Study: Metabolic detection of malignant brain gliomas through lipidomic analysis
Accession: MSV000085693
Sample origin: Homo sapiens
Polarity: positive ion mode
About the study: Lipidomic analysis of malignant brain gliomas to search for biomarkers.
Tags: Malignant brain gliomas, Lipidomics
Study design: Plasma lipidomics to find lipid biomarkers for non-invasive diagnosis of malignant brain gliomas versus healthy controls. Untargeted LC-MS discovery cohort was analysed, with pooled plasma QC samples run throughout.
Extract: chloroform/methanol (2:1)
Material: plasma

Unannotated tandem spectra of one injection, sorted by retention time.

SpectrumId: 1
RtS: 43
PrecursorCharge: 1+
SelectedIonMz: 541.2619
moz: [89.0602, 96.9224, 112.8960, 114.8933, 116.8913, 133.0863, 288.7697, 290.7654, 306.7401, 541.2617]
i: [3, 3, 14, 9, 1, 1, 1, 1, 1, 100]

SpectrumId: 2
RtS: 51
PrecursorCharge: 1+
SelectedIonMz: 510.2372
moz: [59.0598, 83.0481, 83.0536, 86.0954, 101.0584, 104.1056, 117.0084, 147.0204, 165.0308, 175.0153, 181.0257, 184.0732, 227.0465, 231.0773, 275.0675, 313.1195, 321.0288, 331.1299, 332.1329, 369.1821, 377.0911, 387.1924, 409.1171, 433.1533, 434.1568, 465.1797, 466.1825, 510.2422]
i: [3, 15, 3, 4, 4, 11, 20, 9, 5, 26, 11, 15, 5, 4, 7, 3, 6, 53, 5, 5, 18, 23, 8, 38, 5, 100, 16, 17]

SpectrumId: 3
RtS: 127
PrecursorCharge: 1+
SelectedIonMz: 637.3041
moz: [57.0707, 59.0611, 83.0497, 86.0969, 89.0601, 91.0546, 124.9999, 141.0703, 147.1168, 151.0158, 159.0803, 163.0149, 175.0157, 184.0732, 227.0477, 239.0472, 337.0230, 393.0862, 469.1174, 525.1810, 526.1871, 581.2420, 582.2471, 637.3048]
i: [31, 14, 36, 14, 3, 6, 7, 6, 33, 6, 5, 5, 7, 67, 5, 10, 72, 36, 18, 50, 9, 93, 16, 100]

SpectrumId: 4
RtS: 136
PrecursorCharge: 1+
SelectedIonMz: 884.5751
moz: [86.0970, 104.1074, 124.9999, 184.0733, 185.0768, 884.5732]
i: [18, 4, 9, 100, 6, 13]

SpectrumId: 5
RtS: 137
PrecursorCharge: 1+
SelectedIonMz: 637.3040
moz: [57.0707, 59.0612, 83.0497, 86.0970, 88.1127, 91.0546, 125.0000, 141.0697, 147.1168, 159.0805, 165.0312, 175.0159, 184.0733, 227.0466, 239.0454, 337.0235, 393.0851, 469.1177, 525.1801, 526.1797, 581.2415, 582.2458, 637.3047]
i: [25, 63, 28, 19, 3, 8, 10, 3, 27, 3, 9, 4, 99, 4, 13, 54, 27, 11, 51, 3, 84, 11, 100]

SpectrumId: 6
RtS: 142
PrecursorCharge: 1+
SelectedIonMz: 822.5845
moz: [60.0815, 86.0969, 124.9998, 184.0731, 822.5841]
i: [4, 19, 10, 100, 11]

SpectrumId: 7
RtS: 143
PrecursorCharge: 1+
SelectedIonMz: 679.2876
moz: [56.9655, 59.0612, 86.0968, 125.1074, 181.0653, 184.0732, 199.0752, 225.0545, 243.0647, 251.0343, 261.0762, 269.0439, 287.0548, 305.0656, 331.0443, 332.0474, 349.0542]
i: [6, 7, 4, 3, 3, 21, 7, 19, 17, 4, 3, 12, 41, 13, 100, 9, 5]

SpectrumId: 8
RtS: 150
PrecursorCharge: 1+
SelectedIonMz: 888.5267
moz: [86.0970, 95.0162, 124.9999, 147.0471, 184.0732, 185.0771, 888.5255]
i: [18, 3, 10, 3, 100, 3, 16]

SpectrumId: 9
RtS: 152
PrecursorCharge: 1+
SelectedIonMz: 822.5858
moz: [60.0815, 86.0970, 125.0000, 184.0733, 822.5846]
i: [3, 17, 8, 100, 13]

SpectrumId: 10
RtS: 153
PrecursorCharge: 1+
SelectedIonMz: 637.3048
moz: [57.0707, 59.0612, 83.0497, 86.0969, 91.0548, 105.0701, 147.1168, 163.0162, 165.0309, 169.0757, 184.0734, 227.0486, 239.0469, 251.0469, 260.9928, 337.0233, 338.0273, 353.1858, 393.0865, 394.0878, 413.0580, 449.1496, 469.1177, 525.1783, 581.2423, 582.2470, 618.0517, 637.3050]
i: [19, 15, 21, 2, 4, 1, 22, 1, 5, 1, 22, 2, 5, 2, 2, 31, 2, 2, 22, 2, 2, 5, 6, 11, 23, 5, 1, 100]

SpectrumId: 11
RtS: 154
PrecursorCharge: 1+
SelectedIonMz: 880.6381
moz: [86.0970, 124.9999, 184.0733, 185.0768, 822.5841, 823.5861]
i: [17, 9, 100, 4, 13, 4]

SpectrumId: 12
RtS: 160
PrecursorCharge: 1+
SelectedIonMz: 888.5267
moz: [86.0970, 125.0000, 184.0733, 185.0769, 888.5255]
i: [18, 10, 100, 4, 14]
